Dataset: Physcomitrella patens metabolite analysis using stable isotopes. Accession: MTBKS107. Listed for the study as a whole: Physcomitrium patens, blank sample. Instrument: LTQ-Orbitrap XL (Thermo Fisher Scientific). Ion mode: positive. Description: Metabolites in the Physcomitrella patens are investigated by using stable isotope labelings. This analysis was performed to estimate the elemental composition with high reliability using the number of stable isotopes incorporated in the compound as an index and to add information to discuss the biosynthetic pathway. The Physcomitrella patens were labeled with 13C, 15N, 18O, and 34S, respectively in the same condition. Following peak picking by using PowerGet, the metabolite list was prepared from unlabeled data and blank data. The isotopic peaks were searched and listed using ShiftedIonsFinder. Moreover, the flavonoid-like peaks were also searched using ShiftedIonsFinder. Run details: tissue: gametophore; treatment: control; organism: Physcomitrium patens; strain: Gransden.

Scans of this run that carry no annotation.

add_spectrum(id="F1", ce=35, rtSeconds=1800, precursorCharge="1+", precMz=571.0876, peaks=[(393.1337,250),(394.1571,63),(419.1190,999),(420.1238,225),(435.0582,53),(529.0700,41)])

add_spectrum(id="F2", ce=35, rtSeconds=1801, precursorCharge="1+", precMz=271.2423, peaks=[(105.1363,64),(109.1101,197),(145.0583,45),(161.1800,255),(173.1260,101),(187.2427,145),(201.2579,264),(215.2318,999),(229.1591,743),(243.2735,111),(253.1871,205)])

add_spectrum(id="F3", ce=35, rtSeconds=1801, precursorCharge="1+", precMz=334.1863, peaks=[(244.1410,524),(278.0524,999),(313.0239,47)])

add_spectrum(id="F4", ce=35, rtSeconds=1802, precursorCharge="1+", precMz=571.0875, peaks=[(393.0815,248),(394.1666,62),(419.1051,999),(420.0886,232),(435.0403,63),(529.0081,41)])

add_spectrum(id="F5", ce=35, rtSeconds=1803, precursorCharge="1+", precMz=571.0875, peaks=[(393.1181,250),(394.1944,69),(419.0770,999),(420.0978,243),(435.1802,57)])

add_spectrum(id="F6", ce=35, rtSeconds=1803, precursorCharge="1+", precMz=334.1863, peaks=[(244.1214,443),(278.0419,999),(313.1548,63),(321.8978,49)])

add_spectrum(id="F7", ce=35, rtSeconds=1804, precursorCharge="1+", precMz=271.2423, peaks=[(109.1499,214),(119.1261,142),(145.1710,58),(149.1094,136),(159.1847,47),(175.1698,395),(177.1747,119),(187.1764,181),(189.2341,110),(215.2092,999),(229.2207,875),(243.2249,127),(253.2012,311)])

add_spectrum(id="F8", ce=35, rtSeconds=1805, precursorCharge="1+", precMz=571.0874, peaks=[(393.0925,252),(394.1759,64),(419.1155,999),(420.0818,233),(435.1111,56),(529.0864,46)])

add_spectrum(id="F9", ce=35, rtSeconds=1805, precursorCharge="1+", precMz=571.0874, peaks=[(393.1275,210),(394.2067,57),(419.0813,999),(420.1681,214),(435.1118,49)])

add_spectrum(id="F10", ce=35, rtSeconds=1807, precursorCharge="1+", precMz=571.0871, peaks=[(393.1165,282),(394.1223,69),(419.0566,999),(420.0850,234),(435.1152,52)])

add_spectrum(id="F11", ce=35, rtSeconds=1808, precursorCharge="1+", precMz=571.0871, peaks=[(393.1451,252),(394.1497,63),(419.1397,999),(420.0592,243),(435.0740,50)])

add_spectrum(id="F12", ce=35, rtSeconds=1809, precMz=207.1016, peaks=[(89.1002,235),(133.1573,566),(145.0941,354),(147.1857,60),(149.1084,62),(151.1112,999),(161.1887,285),(165.0617,85),(171.2038,69),(178.0551,49),(179.0922,154),(189.0339,688),(191.0875,588),(191.9840,41),(193.0161,80)])

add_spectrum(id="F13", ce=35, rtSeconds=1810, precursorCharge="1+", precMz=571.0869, peaks=[(393.1627,249),(394.0732,59),(419.1099,999),(420.1206,210),(435.0915,52)])

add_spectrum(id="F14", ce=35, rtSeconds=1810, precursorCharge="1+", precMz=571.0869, peaks=[(393.0925,239),(394.1712,78),(419.0695,999),(420.1186,324),(435.1455,48)])

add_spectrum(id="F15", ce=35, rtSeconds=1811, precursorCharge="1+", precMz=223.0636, peaks=[(207.0561,999),(209.1786,95)])

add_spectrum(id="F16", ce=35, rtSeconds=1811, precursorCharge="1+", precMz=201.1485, peaks=[(155.0325,85),(160.1191,110),(165.1304,163),(183.1023,999)])

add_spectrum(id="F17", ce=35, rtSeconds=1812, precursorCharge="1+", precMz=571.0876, peaks=[(393.1112,246),(394.1265,52),(419.0818,999),(420.1075,212),(435.1022,55)])

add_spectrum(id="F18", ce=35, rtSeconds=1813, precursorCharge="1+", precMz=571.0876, peaks=[(393.0643,256),(394.1196,131),(419.0497,999),(420.1070,515),(421.1028,73),(435.0620,57),(571.0939,56)])

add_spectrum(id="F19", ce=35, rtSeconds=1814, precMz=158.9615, peaks=[(96.9978,999),(115.0101,180),(117.0830,56),(118.0800,75),(128.9853,77)])

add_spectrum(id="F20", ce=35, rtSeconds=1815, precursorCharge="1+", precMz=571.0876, peaks=[(393.1036,258),(394.1285,55),(419.0469,999),(420.1495,245),(435.1458,55),(529.0671,51)])

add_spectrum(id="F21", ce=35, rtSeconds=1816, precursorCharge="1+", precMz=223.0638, peaks=[(207.0746,999),(209.0126,105)])

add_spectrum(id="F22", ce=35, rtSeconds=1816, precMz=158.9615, peaks=[(97.0384,999),(114.9722,214),(117.0705,80),(118.0131,93),(128.9972,73)])

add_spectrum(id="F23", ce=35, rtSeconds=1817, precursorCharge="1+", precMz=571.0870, peaks=[(393.0759,263),(394.1254,53),(419.0593,999),(420.1057,221),(435.1098,59),(529.1959,40)])

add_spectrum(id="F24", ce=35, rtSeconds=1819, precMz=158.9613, peaks=[(97.0356,999),(115.0120,192),(117.0571,50),(118.0818,90),(129.0240,84)])

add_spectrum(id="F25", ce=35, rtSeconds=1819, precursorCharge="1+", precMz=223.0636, peaks=[(207.0646,999),(209.0077,90)])

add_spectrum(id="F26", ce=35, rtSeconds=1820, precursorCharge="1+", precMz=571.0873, peaks=[(393.0963,266),(394.1931,64),(419.0995,999),(420.1487,234),(421.2051,61),(435.2827,58),(529.1985,43)])

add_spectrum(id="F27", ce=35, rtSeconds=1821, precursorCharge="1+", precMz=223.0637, peaks=[(207.0674,999),(209.0730,89)])

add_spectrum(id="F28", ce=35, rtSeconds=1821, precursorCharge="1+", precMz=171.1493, peaks=[(89.1244,999),(153.0874,81)])

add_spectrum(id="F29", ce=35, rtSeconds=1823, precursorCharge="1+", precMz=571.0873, peaks=[(393.1224,283),(394.1093,52),(419.0683,999),(420.0782,274),(421.1705,54),(435.0642,61),(445.1123,46),(529.1290,41)])

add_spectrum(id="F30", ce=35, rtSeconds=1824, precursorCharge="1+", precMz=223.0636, peaks=[(207.0734,999),(208.9824,91)])

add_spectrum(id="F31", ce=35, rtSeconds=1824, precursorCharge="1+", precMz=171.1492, peaks=[(89.1215,999),(130.0429,55),(153.0965,57)])

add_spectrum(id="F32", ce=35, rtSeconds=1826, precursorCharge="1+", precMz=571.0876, peaks=[(393.0797,220),(419.1007,999),(420.1447,212),(435.1415,48),(445.0731,143),(529.1420,45),(553.1816,48)])

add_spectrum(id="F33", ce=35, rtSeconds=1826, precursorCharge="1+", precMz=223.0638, peaks=[(207.0797,999),(208.9640,93)])

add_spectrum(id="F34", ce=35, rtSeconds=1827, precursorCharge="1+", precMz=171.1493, peaks=[(72.9467,294),(83.0528,47),(125.0799,117),(129.0192,213),(130.0718,727),(135.1733,127),(143.1295,219),(150.0829,100),(153.1837,999),(162.1113,108)])

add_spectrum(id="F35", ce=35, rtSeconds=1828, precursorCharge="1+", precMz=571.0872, peaks=[(287.0667,55),(393.0959,173),(419.0754,999),(420.1181,254),(435.2101,49),(445.0997,429),(446.1006,112),(553.1024,122)])

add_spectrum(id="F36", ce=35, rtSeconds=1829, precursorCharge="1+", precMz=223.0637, peaks=[(207.0741,999),(209.1099,107)])

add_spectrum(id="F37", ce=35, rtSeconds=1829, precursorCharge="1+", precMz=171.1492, peaks=[(73.0986,159),(97.0992,65),(113.1259,52),(126.9571,52),(129.0768,89),(130.1294,526),(139.1850,53),(143.1511,362),(150.1485,470),(153.0453,999),(156.1901,85),(162.0432,67)])

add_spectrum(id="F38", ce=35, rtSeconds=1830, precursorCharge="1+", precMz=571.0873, peaks=[(287.1086,97),(393.1649,82),(419.1097,999),(420.1436,239),(445.1489,754),(446.1122,213),(553.1478,172),(554.0910,59)])

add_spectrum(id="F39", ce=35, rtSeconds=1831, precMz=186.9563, peaks=[(96.9902,169),(115.0381,302),(124.9887,244),(128.9517,91),(142.9428,256),(145.8956,999),(163.9977,100)])

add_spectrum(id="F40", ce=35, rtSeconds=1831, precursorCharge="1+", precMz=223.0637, peaks=[(207.0668,999),(209.0489,95)])
